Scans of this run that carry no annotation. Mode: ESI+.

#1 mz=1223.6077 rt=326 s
345.213 : 841 / 355.264 : 841 / 373.272 : 917 / 508.215 : 1074 / 615.317 : 1077 / 629.266 : 667 / 631.279 : 10000 / 632.281 : 3865 / 633.283 : 687 / 1223.604 : 3516

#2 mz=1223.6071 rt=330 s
347.127 : 362 / 506.197 : 252 / 508.214 : 809 / 509.213 : 232 / 615.313 : 769 / 631.281 : 10000 / 632.283 : 3616 / 633.288 : 746 / 637.296 : 665 / 1223.606 : 4275

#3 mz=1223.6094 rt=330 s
329.116 : 288 / 347.128 : 415 / 506.195 : 426 / 508.215 : 1165 / 615.315 : 810 / 631.281 : 10000 / 632.285 : 3157 / 633.287 : 1004 / 637.296 : 573 / 1223.609 : 3193

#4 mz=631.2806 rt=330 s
185.006 : 1642 / 258.022 : 3035 / 329.117 : 7207 / 347.129 : 8960 / 359.126 : 1846 / 365.139 : 6401 / 366.139 : 1691 / 506.194 : 2299 / 508.211 : 3105 / 631.281 : 10000

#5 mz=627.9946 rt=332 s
169.012 : 1094 / 170.990 : 638 / 185.006 : 2827 / 186.001 : 1061 / 194.006 : 999 / 211.981 : 903 / 212.016 : 5039 / 258.022 : 10000 / 259.026 : 837 / 301.028 : 1067

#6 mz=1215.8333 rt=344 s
823.540 : 10000 / 824.544 : 5039 / 825.547 : 1438 / 826.545 : 301

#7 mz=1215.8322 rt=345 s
435.250 : 585 / 819.508 : 1951 / 820.510 : 1711 / 821.524 : 10000 / 822.528 : 4983 / 823.538 : 7266 / 824.542 : 3130 / 825.539 : 1281 / 826.535 : 417 / 827.541 : 351

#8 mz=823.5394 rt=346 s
355.263 : 3513 / 373.272 : 3940 / 429.238 : 6860 / 430.243 : 4692 / 435.248 : 6646 / 465.252 : 3418 / 805.521 : 2998 / 820.508 : 3506 / 821.524 : 10000 / 823.535 : 3469

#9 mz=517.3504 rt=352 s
413.235 : 119 / 415.321 : 109 / 427.210 : 94 / 445.223 : 116 / 447.248 : 85 / 449.259 : 89 / 465.258 : 140 / 497.328 : 88 / 515.334 : 1274 / 517.350 : 10000

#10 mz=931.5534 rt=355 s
437.146 : 462 / 437.194 : 7539 / 438.196 : 2344 / 439.201 : 595 / 515.332 : 1665 / 516.336 : 369 / 517.245 : 201 / 517.352 : 10000 / 518.355 : 4141 / 519.355 : 727

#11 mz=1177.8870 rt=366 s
339.268 : 1449 / 357.279 : 10000 / 358.282 : 5537 / 359.285 : 706 / 375.289 : 3616 / 376.293 : 944 / 767.582 : 578 / 785.593 : 2595 / 786.596 : 1520 / 787.601 : 403

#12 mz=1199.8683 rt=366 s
415.282 : 10000 / 416.286 : 2563 / 417.289 : 406 / 433.293 : 1227 / 434.296 : 323 / 807.575 : 1674 / 808.579 : 906 / 809.582 : 250

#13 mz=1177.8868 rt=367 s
339.268 : 1454 / 357.279 : 10000 / 358.282 : 5571 / 359.285 : 691 / 375.289 : 3577 / 376.292 : 972 / 393.300 : 388 / 767.582 : 558 / 785.593 : 2529 / 786.597 : 1434

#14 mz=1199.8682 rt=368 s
413.267 : 849 / 414.269 : 225 / 415.282 : 10000 / 416.286 : 2544 / 417.289 : 385 / 433.293 : 1283 / 434.297 : 323 / 807.575 : 1652 / 808.579 : 880 / 809.581 : 249

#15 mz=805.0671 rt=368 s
357.279 : 2311 / 358.283 : 567 / 413.266 : 3992 / 414.270 : 1091 / 415.282 : 10000 / 416.285 : 2076 / 433.292 : 1229 / 434.296 : 280 / 608.418 : 306 / 608.921 : 226

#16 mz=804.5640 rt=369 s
355.262 : 298 / 357.279 : 1300 / 358.282 : 349 / 413.266 : 10000 / 414.270 : 2607 / 415.281 : 5396 / 416.286 : 962 / 433.292 : 634

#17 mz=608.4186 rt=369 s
355.265 : 1338 / 357.278 : 10000 / 358.282 : 2810 / 410.257 : 1776 / 429.233 : 3020 / 431.248 : 2155 / 447.243 : 5005 / 448.246 : 1226 / 449.257 : 1833 / 467.269 : 946

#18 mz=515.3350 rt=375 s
107.084 : 251 / 147.115 : 240 / 399.251 : 291 / 399.325 : 302 / 415.276 : 455 / 416.290 : 200 / 431.247 : 417 / 449.265 : 275 / 513.351 : 380 / 515.333 : 10000

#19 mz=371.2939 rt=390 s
142.006 : 880 / 144.001 : 558 / 291.996 : 1838 / 293.002 : 750 / 293.993 : 637 / 327.972 : 10000 / 328.972 : 757 / 329.969 : 5620 / 330.970 : 748 / 331.964 : 1077

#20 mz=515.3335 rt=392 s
289.142 : 483 / 457.297 : 619 / 513.320 : 761 / 513.346 : 1096 / 515.334 : 10000

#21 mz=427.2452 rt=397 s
95.086 : 376 / 123.115 : 472 / 133.099 : 404 / 165.092 : 1724 / 205.121 : 688 / 246.049 : 520 / 255.208 : 443 / 427.247 : 10000

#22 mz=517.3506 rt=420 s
80.949 : 649 / 82.943 : 307 / 455.280 : 451 / 473.289 : 1375 / 479.311 : 512 / 491.302 : 2220 / 492.307 : 587 / 509.307 : 352 / 515.335 : 532 / 517.350 : 10000

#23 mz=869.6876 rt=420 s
229.195 : 580 / 243.208 : 913 / 381.312 : 739 / 397.311 : 1642 / 399.327 : 10000 / 400.328 : 3218 / 401.332 : 687 / 491.294 : 826 / 499.338 : 580 / 501.353 : 959

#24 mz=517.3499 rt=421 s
397.238 : 1016 / 415.221 : 796 / 415.254 : 1785 / 417.212 : 594 / 433.265 : 2115 / 451.272 : 2729 / 473.292 : 716 / 491.305 : 649 / 515.331 : 695 / 517.349 : 10000

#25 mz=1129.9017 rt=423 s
149.132 : 301 / 169.122 : 303 / 195.138 : 330 / 209.153 : 266 / 323.273 : 520 / 341.284 : 1396 / 342.287 : 348 / 359.294 : 10000 / 360.298 : 2448 / 361.300 : 349

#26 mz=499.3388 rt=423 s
397.238 : 1255 / 415.252 : 1898 / 416.258 : 427 / 433.261 : 2180 / 434.265 : 279 / 451.271 : 2795 / 452.274 : 594 / 453.280 : 220 / 497.362 : 449 / 499.340 : 10000

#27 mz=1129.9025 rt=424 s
163.149 : 443 / 191.178 : 487 / 195.137 : 357 / 209.156 : 417 / 263.201 : 714 / 323.275 : 867 / 341.285 : 1281 / 342.285 : 550 / 359.295 : 10000 / 360.300 : 3000

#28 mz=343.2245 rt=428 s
79.056 : 269 / 252.269 : 1172 / 253.273 : 228 / 264.268 : 10000 / 265.272 : 2451

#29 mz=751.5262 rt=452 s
590.422 : 10000 / 591.423 : 4731 / 592.432 : 2303 / 593.438 : 670 / 608.431 : 2413 / 609.435 : 1299 / 610.441 : 923 / 626.445 : 815 / 715.501 : 1082 / 716.514 : 596

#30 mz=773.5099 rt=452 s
648.422 : 440 / 649.427 : 751 / 650.441 : 254 / 771.482 : 274 / 773.509 : 10000

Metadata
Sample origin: Acinonyx jubatus
MS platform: maXis
Time: Day 7
Method: C18 positive ESI maXis
Health: healthy
Material: feces
Treatment: diet change to new meat diet
Study: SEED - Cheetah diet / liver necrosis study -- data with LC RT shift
